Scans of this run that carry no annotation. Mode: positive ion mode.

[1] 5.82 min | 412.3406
397.289 9
396.292 30
395.290 100
278.219 10
277.212 11
237.222 18
233.158 12
228.206 11
219.155 10
215.182 9
159.077 18
148.978 9
131.082 13
119.091 9

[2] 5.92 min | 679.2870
677.334 12
439.396 6
394.263 5
366.139 22
365.138 58
338.110 30
337.105 100
335.192 8
321.173 5
188.103 5
187.112 5
173.133 5
169.104 5
157.121 5

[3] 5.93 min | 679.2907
677.323 9
461.244 8
366.136 19
365.133 58
363.236 8
341.239 8
338.105 24
337.196 14
337.104 100
335.259 8
335.186 10
234.042 10
227.198 13
161.013 9

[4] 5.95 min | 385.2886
353.270 10
351.251 13
317.159 9
298.279 10
273.237 9
271.141 13
197.095 20
196.093 100
177.007 9
165.128 11
163.121 11
139.093 9
138.088 26
135.880 10

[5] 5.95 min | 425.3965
423.339 13
397.237 8
366.143 8
323.318 41
322.310 100
233.130 8
196.099 7
160.993 8
160.134 16
149.095 8
138.090 8
133.090 9
100.060 10
99.053 8

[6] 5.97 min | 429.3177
411.354 32
385.156 61
367.145 62
357.686 33
349.305 35
349.136 50
323.316 35
261.168 44
223.981 31
219.219 31
196.093 82
195.952 39
182.116 100
164.105 32

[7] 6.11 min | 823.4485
773.194 2
486.361 2
483.259 12
482.259 26
481.256 100
370.092 2
367.134 4
366.141 12
365.137 44
335.212 2
291.211 3
263.138 2
211.165 2
109.064 2

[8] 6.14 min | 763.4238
437.084 6
435.095 5
422.235 30
421.232 100
367.143 4
366.139 5
365.132 17
321.140 8
221.084 4
221.054 8
167.104 6
163.073 4
156.074 4
146.981 9

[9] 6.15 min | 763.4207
439.072 3
437.082 2
436.090 3
423.238 4
423.098 3
422.236 29
421.232 100
417.082 3
367.136 3
366.143 5
365.234 3
365.135 21
221.053 6
163.073 3

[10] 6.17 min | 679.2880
569.185 6
429.344 7
367.138 8
366.140 32
365.135 100
338.110 10
337.104 45
319.237 7
267.124 7
249.186 7
235.166 6
177.113 6
168.105 8
141.090 6

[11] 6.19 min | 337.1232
335.224 60
321.238 68
319.285 72
319.230 100
307.173 76
275.902 76
193.134 88
185.137 80
185.080 84
145.968 84

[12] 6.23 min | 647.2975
398.225 3
365.238 3
338.111 4
337.105 35
336.128 26
335.125 100
315.149 5
313.145 3
247.088 3
202.128 4
159.119 3
135.116 3
133.088 3
107.080 3

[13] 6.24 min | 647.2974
645.490 7
644.485 8
611.391 6
593.284 5
519.288 6
399.181 5
366.147 7
365.140 7
338.113 6
337.106 56
336.127 31
335.218 5
335.126 100
326.170 5

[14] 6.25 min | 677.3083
674.508 8
659.466 6
657.467 7
500.233 6
486.329 8
375.168 6
370.271 7
366.139 25
365.135 100
337.100 10
259.932 7
149.058 6
129.011 5
128.083 6

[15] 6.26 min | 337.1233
335.220 66
335.129 100
319.278 47
309.140 38
297.274 53
295.156 36
255.106 40
245.073 36
237.023 38
210.106 47
151.098 40
142.939 40
138.982 36
123.116 51

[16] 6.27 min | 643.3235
641.394 10
487.693 10
366.142 10
365.135 100
327.230 8
309.194 10
307.107 8
302.148 8
255.229 12
229.150 8
227.207 8
224.011 8
189.179 9
133.085 9

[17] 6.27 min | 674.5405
658.473 100
657.477 89
475.742 56
433.697 69
430.164 51
372.232 56
365.131 91
349.179 78
327.176 51
205.114 49
199.210 51
155.188 51
142.112 56
123.114 49

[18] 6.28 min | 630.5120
614.453 63
613.447 100
551.362 36
393.324 29
373.234 31
332.288 32
303.229 40
303.168 32
301.216 36
279.813 32
223.149 29
177.106 44
152.110 31
137.127 32

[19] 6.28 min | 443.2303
381.161 25
364.310 37
363.308 100
342.279 25
341.256 49
245.141 28
217.190 25
195.121 37
193.134 37
162.137 27

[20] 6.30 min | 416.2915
387.174 13
369.163 11
351.149 11
333.140 9
321.285 8
320.287 15
319.284 100
279.986 7
260.137 7
210.123 7
195.140 8
151.097 26
141.114 8
126.063 6

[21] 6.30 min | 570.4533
554.399 16
553.393 24
403.299 3
359.278 4
279.158 10
266.172 3
228.204 20
227.200 100
211.208 3
211.110 3
205.085 8
177.112 7
149.023 16
121.030 3

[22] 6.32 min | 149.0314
146.968 32
128.953 32
121.027 100
117.073 29
116.976 34
105.032 63

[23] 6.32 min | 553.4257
535.336 6
519.335 4
359.274 7
336.862 4
271.225 5
254.138 4
231.199 5
229.203 6
228.203 28
227.200 100
221.138 5
177.111 9
143.104 5
133.087 10

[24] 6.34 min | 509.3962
507.790 5
507.302 5
493.931 5
467.801 6
465.344 6
327.204 8
311.228 5
229.203 7
228.205 15
227.201 100
183.106 5
177.111 9
146.993 5
131.084 4

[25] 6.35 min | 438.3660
422.318 3
421.316 11
410.107 3
396.208 4
395.210 4
394.210 4
370.236 3
265.203 3
228.202 17
227.977 3
227.201 100
159.079 3
133.085 3
115.953 3

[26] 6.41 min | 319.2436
301.192 60
298.146 63
265.254 100
241.213 71
241.186 60
223.207 66
214.189 71
185.152 60
183.136 63
171.137 89
163.149 60
143.107 57
114.136 60
97.064 63

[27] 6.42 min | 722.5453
705.474 100
684.402 40
621.366 36
516.275 41
476.254 34
379.147 57
365.139 46
353.211 33
301.102 31
247.208 64
146.109 34
141.095 34
135.118 34
133.088 41

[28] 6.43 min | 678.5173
676.033 38
662.447 51
661.451 87
379.151 78
365.135 91
349.176 56
343.154 35
337.100 100
274.172 38
247.204 56
221.137 59
157.114 37
149.131 38
123.112 35

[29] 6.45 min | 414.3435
397.297 15
369.160 11
351.153 11
291.238 10
286.161 8
275.104 9
272.158 15
271.153 100
192.883 9
183.101 14
124.968 7
121.066 9
118.080 8
91.053 8

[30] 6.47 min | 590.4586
588.378 16
574.402 44
573.403 100
485.339 18
447.261 26
354.216 18
283.915 15
280.126 18
254.142 17
181.099 18
177.105 15
133.088 39
131.069 15
115.053 15

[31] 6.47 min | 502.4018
487.344 21
486.349 79
485.346 100
425.375 14
424.361 72
408.340 49
407.335 93
360.210 21
359.206 92
291.230 28
257.244 15
209.120 15
177.111 16
165.086 15

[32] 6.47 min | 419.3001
417.183 27
339.156 37
320.112 27
289.223 30
280.162 27
277.189 34
271.155 34
263.035 25
239.121 24
201.973 25
192.081 32
164.076 27
163.076 100
105.033 53

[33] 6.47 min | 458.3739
443.325 10
442.326 12
441.323 78
374.164 10
369.162 8
335.258 8
316.181 21
315.180 100
291.232 12
247.201 9
231.186 9
209.119 21
133.087 18
121.067 8

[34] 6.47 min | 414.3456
412.296 6
398.301 8
397.296 26
272.157 15
271.154 100
253.147 6
249.174 7
209.116 13
183.103 6
166.096 8
165.092 9
163.076 9
133.084 13
132.094 6

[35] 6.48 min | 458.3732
443.315 5
442.326 13
441.321 71
333.144 5
316.190 18
315.181 100
292.235 5
291.233 11
209.115 8
177.113 10
165.086 7
163.074 5
133.085 11
121.064 8

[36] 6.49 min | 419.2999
385.255 22
353.207 23
351.214 21
239.150 17
177.110 31
163.076 100
151.110 21
145.099 20
141.113 23
133.085 20
125.132 23
123.044 27
105.034 17
95.086 20

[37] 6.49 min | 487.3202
485.285 11
408.338 33
407.338 100
384.741 18
359.205 24
301.268 11
252.170 10
239.150 17
169.195 10
165.090 14
133.082 17
128.085 11
115.970 11
107.084 11

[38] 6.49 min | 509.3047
507.330 72
507.283 6
501.324 8
498.852 6
467.802 7
431.326 6
430.322 28
429.320 100
327.190 5
225.164 8
177.114 6
155.068 5
133.085 12
113.131 5

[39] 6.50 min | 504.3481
498.858 10
486.352 19
485.347 28
425.365 10
424.362 57
409.347 9
408.341 34
407.336 100
359.208 21
335.254 10
301.270 10
239.147 12
177.109 10
133.084 21

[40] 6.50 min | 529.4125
527.880 63
527.431 49
526.427 56
523.848 39
521.869 67
521.369 40
520.874 100
452.401 28
447.295 31
358.777 29
309.191 35
254.147 40
133.088 33
102.069 60

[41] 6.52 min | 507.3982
505.861 18
502.330 11
501.829 18
501.338 28
499.857 36
499.356 23
498.855 100
430.319 13
429.318 97
424.367 20
414.761 10
406.242 9
257.251 9
221.142 9

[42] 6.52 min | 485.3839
483.848 22
482.408 26
479.822 26
479.325 32
477.345 34
476.844 100
465.383 13
407.336 35
395.225 14
392.745 12
384.230 14
254.139 13
232.125 14
177.111 23

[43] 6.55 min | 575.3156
573.394 46
572.476 56
496.427 91
496.331 56
471.328 56
456.336 47
455.333 72
383.276 44
240.122 44
163.077 47
151.031 67
149.060 67
142.939 100
105.035 68

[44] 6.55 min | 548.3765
545.341 11
536.996 12
529.372 10
469.390 18
468.391 100
452.371 28
451.365 71
448.251 9
375.920 9
331.220 9
257.250 12
243.147 10
221.141 12
133.084 12

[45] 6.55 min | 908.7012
906.667 100
905.638 75
891.622 68
827.018 63
587.821 55
575.286 57
525.300 60
501.346 53
481.335 57
470.738 63
461.258 53
394.315 55
265.155 68
133.085 83

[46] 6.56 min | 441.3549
439.825 9
439.265 9
435.797 22
435.297 53
433.815 13
433.314 43
432.816 100
424.305 10
422.362 16
351.198 17
239.149 10
221.133 10
177.112 14
133.084 11

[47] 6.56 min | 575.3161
564.377 69
521.388 69
495.330 71
455.331 100
416.997 77
343.260 80
317.698 63
279.231 74
220.883 71
190.919 69
177.113 66
163.070 66
135.114 74
129.039 66

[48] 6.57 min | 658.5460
655.401 18
642.482 32
641.483 100
637.391 17
553.467 17
494.293 17
406.384 15
365.136 29
341.208 15
298.743 17
221.145 19
220.836 17
133.083 15
131.084 16

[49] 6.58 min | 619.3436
617.412 23
616.494 34
615.481 23
581.336 22
499.360 100
386.224 22
338.276 21
284.120 23
239.088 46
210.109 22
205.144 22
142.937 49
134.089 26
107.012 29

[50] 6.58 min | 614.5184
612.471 24
598.467 45
597.455 100
533.343 29
499.360 32
441.791 20
337.105 34
315.290 30
251.085 27
246.151 23
233.068 49
221.139 31
189.042 23
177.112 38

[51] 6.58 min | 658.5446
648.437 53
642.490 51
641.484 100
494.850 49
466.378 49
365.138 74
351.237 51
280.209 51
221.149 49
209.152 74
183.208 51
173.099 72
163.109 53
133.087 64

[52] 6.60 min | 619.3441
616.487 22
515.349 26
500.367 44
499.360 100
471.330 27
321.255 27
288.152 27
283.108 29
275.191 31
265.099 35
239.083 31
195.059 52
151.036 45
142.938 47

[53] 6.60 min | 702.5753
686.512 37
685.508 100
613.374 20
541.336 17
503.304 20
370.137 18
365.132 49
284.183 19
228.127 16
212.139 22
179.127 21
177.113 30
167.068 18
133.085 27

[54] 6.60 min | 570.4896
568.431 16
554.438 16
553.431 100
528.516 14
495.378 12
472.296 12
371.226 37
324.699 12
315.291 15
227.234 15
199.123 14
188.100 20
178.116 12
176.107 11

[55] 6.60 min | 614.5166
608.867 21
598.458 45
597.459 100
515.349 29
445.280 29
415.249 35
401.253 26
378.340 23
287.188 21
233.073 46
177.117 33
145.016 32
133.086 23
122.102 21

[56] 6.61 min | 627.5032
459.278 25
416.250 23
353.210 26
301.274 35
265.164 23
257.248 51
221.139 45
219.125 18
213.221 19
178.114 33
177.111 78
175.095 18
133.086 100
117.091 17

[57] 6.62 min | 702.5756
699.421 26
686.523 29
685.514 48
606.424 20
605.423 100
503.300 23
450.285 22
365.130 26
353.230 30
265.172 19
177.108 29
142.935 22
133.085 26
107.084 19

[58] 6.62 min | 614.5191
599.465 31
598.458 49
597.457 100
553.437 20
491.404 20
416.255 26
415.254 44
315.293 18
283.171 24
276.163 18
231.194 17
183.106 17
177.110 17
115.109 19

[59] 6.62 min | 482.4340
466.383 48
465.376 100
463.352 10
450.298 16
353.214 10
310.306 18
291.231 10
284.177 32
283.177 50
199.128 10
183.212 9
177.113 42
155.094 9
133.086 40

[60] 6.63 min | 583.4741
581.231 22
451.357 20
415.259 56
377.216 21
302.275 19
301.274 47
283.178 19
257.243 76
221.137 49
213.224 25
177.113 86
169.193 33
133.086 100
117.089 30

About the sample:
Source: Homo sapiens
Mass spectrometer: maXis
Preparation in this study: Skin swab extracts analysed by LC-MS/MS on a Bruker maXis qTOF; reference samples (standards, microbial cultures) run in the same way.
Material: skin swab
Title: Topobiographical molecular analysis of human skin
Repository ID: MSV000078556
